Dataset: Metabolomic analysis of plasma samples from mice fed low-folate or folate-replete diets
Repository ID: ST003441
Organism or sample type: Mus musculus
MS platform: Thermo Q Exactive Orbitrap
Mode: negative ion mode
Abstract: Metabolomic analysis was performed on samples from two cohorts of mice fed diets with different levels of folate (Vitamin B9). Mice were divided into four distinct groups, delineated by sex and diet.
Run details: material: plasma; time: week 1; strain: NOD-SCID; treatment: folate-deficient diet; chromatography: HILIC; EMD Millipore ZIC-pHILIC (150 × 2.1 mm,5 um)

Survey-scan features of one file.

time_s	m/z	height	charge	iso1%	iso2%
643	244.911	3.4e4	-	-	-
644	274.141	2.5e5	1	16	-
644	78.959	2.3e5	-	-	-
644	422.954	5.9e4	-	-	-
645	372.972	1.5e5	-	-	-
645	260.089	1.3e5	-	-	-
645	450.949	8.2e4	-	-	-
645	264.974	7.3e4	-	-	-
645	196.929	7.3e4	-	-	-
645	371.975	4.4e4	-	-	-
646	229.012	4.2e5	1	5	-
646	312.892	3.4e5	-	-	-
646	284.948	2.1e5	-	-	-
646	239.035	1.4e5	-	-	-
646	330.902	1.0e5	-	-	-
646	335.063	9.6e4	-	-	-
646	338.888	9.3e4	-	-	-
646	201.052	9.1e4	-	-	-
646	294.881	6.3e4	-	-	-
646	372.859	4.7e4	-	-	-
646	336.994	4.6e4	-	-	-
646	401.058	4.1e4	-	-	-
646	356.899	3.8e4	-	-	-
646	238.911	3.5e4	-	-	-
647	330.954	1.5e5	-	-	-
647	240.020	6.8e4	-	-	-
647	166.018	4.5e4	-	-	-
647	236.910	3.5e4	-	-	-
647	217.120	3.4e4	-	-	-
647	219.063	3.2e4	-	-	-
648	288.997	1.3e5	-	-	-
648	307.008	1.1e5	-	-	-
648	261.029	1.1e5	-	-	-
648	326.990	1.1e5	-	-	-
648	255.913	1.0e5	-	-	-
648	237.903	7.9e4	-	-	-
648	410.920	5.4e4	-	-	-
648	374.961	4.4e4	-	-	-
648	210.008	3.7e4	-	-	-
650	394.847	3.0e5	1	13	8
650	135.030	2.3e5	-	-	-
650	259.013	2.1e5	-	-	-
650	298.025	1.3e5	-	-	-
650	296.983	7.1e4	-	-	-
650	296.895	6.1e4	-	-	-
650	432.857	4.3e4	-	-	-
650	256.918	4.3e4	-	-	-
650	316.035	3.7e4	-	-	-
650	548.814	3.2e4	-	-	-
651	133.014	4.1e5	-	-	-
651	96.960	9.6e4	-	-	-
651	330.880	9.5e4	-	-	-
651	630.821	6.0e4	-	-	-
651	194.997	5.3e4	-	-	-
651	556.789	5.0e4	-	-	-
651	552.803	4.9e4	-	-	-
651	563.283	4.7e4	-	-	-
651	504.012	4.5e4	-	-	-
651	96.996	4.2e4	-	-	-
651	323.063	4.1e4	-	-	-
651	554.826	4.1e4	-	-	-
651	224.024	3.7e4	-	-	-
652	259.023	3.1e5	-	-	-
652	193.036	2.9e5	-	-	-
652	139.007	2.4e5	-	-	-
652	474.814	2.1e5	1	14	-
652	103.004	1.4e5	-	-	-
652	510.861	8.0e4	-	-	-
652	135.945	6.3e4	-	-	-
652	376.836	6.2e4	-	-	-
652	572.792	6.1e4	-	-	-
652	654.766	6.1e4	-	-	-
652	428.858	5.8e4	-	-	-
652	178.885	5.8e4	-	-	-
652	454.814	4.4e4	-	-	-
652	352.891	4.2e4	-	-	-
652	538.820	3.8e4	-	-	-
652	436.804	3.3e4	-	-	-
653	436.829	2.5e5	-	-	-
653	333.060	2.0e5	-	-	-
653	163.025	1.7e5	-	-	-
653	196.895	1.5e5	-	-	-
653	610.803	1.2e5	-	-	-
653	196.951	1.1e5	-	-	-
653	458.854	9.7e4	-	-	-
653	316.870	8.9e4	-	-	-
653	360.877	8.6e4	-	-	-
653	357.000	8.5e4	-	-	-
653	178.941	7.3e4	-	-	-
653	378.888	7.2e4	-	-	-
653	554.781	6.7e4	-	-	-
653	398.887	5.6e4	-	-	-
653	406.036	4.9e4	-	-	-
653	434.852	4.4e4	-	-	-
654	534.805	2.2e5	-	-	-
654	412.871	1.5e5	1	18	-
654	532.844	1.3e5	-	-	-
654	390.901	1.1e5	-	-	-
654	632.785	9.2e4	-	-	-
654	277.034	4.5e4	-	-	-
654	526.825	4.2e4	-	-	-
654	674.743	4.1e4	-	-	-
654	316.910	3.6e4	-	-	-
654	302.053	3.6e4	-	-	-
654	500.810	3.5e4	-	-	-
654	294.928	3.2e4	-	-	-
655	221.061	6.8e4	-	-	-
655	652.759	6.5e4	-	-	-
655	518.821	5.9e4	-	-	-
655	136.992	4.4e4	-	-	-
655	450.839	3.3e4	-	-	-
657	179.057	3.6e5	1	10	-
657	232.903	7.7e4	-	-	-
657	256.911	6.9e4	-	-	-
657	96.945	3.5e4	-	-	-
657	96.965	3.3e4	-	-	-
658	198.918	3.5e5	-	-	-
658	121.030	3.1e5	-	-	-
658	237.981	9.4e4	-	-	-
658	576.762	5.9e4	-	-	-
658	330.871	4.3e4	-	-	-
659	308.058	2.3e5	-	-	-
659	434.865	2.0e5	-	-	-
659	254.937	1.3e5	-	-	-
659	467.092	6.2e4	-	-	-
659	84.009	4.9e4	-	-	-
659	131.072	3.7e4	-	-	-
659	269.213	3.4e4	-	-	-
659	214.883	3.2e4	-	-	-
660	238.977	3.4e5	-	-	-
660	133.055	7.4e4	-	-	-
660	72.993	4.7e4	-	-	-
660	321.064	3.3e4	-	-	-
661	133.010	2.3e5	-	-	-
661	133.010	2.1e5	-	-	-
661	316.955	2.0e5	-	-	-
661	71.014	1.9e5	-	-	-
661	133.020	1.8e5	-	-	-
661	275.022	1.5e5	-	-	-
661	272.948	1.1e5	-	-	-
661	308.993	5.1e4	-	-	-
661	386.970	4.8e4	-	-	-
661	438.854	4.6e4	-	-	-
661	230.913	3.8e4	-	-	-
661	118.041	3.4e4	-	-	-
662	454.839	1.8e5	-	-	-
662	105.019	1.6e5	-	-	-
662	133.019	1.3e5	-	-	-
662	133.021	7.1e4	-	-	-
662	132.974	7.0e4	-	-	-
662	289.033	6.7e4	-	-	-
662	394.932	4.9e4	-	-	-
662	252.974	4.7e4	-	-	-
662	274.026	4.5e4	-	-	-
662	340.877	4.4e4	-	-	-
662	352.862	4.0e4	-	-	-
662	221.947	3.7e4	-	-	-
664	235.992	8.2e4	-	-	-
664	315.959	5.1e4	-	-	-
664	189.005	3.5e4	-	-	-
665	236.988	3.6e5	-	-	-
665	336.888	2.1e5	-	-	-
665	152.928	5.4e4	-	-	-
666	314.966	2.3e5	-	-	-
666	356.862	2.0e5	-	-	-
666	197.013	6.6e4	-	-	-
666	313.970	5.9e4	-	-	-
666	456.847	5.0e4	-	-	-
666	525.994	4.4e4	-	-	-
666	540.802	3.7e4	-	-	-
667	118.952	1.3e5	-	-	-
667	358.888	1.1e5	-	-	-
667	392.944	5.0e4	-	-	-
667	574.800	4.0e4	-	-	-
667	152.036	3.8e4	-	-	-
668	424.050	1.4e5	1	18	-
668	280.910	7.3e4	-	-	-
668	216.917	5.0e4	-	-	-
668	496.795	4.8e4	-	-	-
668	882.568	3.5e4	-	-	-
670	296.870	2.4e5	-	-	-
670	199.000	9.6e4	-	-	-
670	220.900	7.2e4	-	-	-
670	476.822	6.4e4	-	-	-
670	335.158	5.9e4	-	-	-
671	374.848	2.2e5	-	-	-
671	276.896	1.4e5	-	-	-
671	392.858	9.8e4	-	-	-
671	258.992	8.7e4	-	-	-
671	332.891	5.3e4	-	-	-
671	136.962	5.3e4	-	-	-
671	434.814	4.9e4	-	-	-
671	416.829	3.9e4	-	-	-
671	181.088	3.8e4	-	-	-
672	238.900	5.9e4	-	-	-
672	405.129	5.5e4	-	-	-
672	318.878	4.8e4	-	-	-
673	421.067	1.4e5	1	15	-
673	175.947	9.6e4	-	-	-
673	315.880	8.3e4	-	-	-
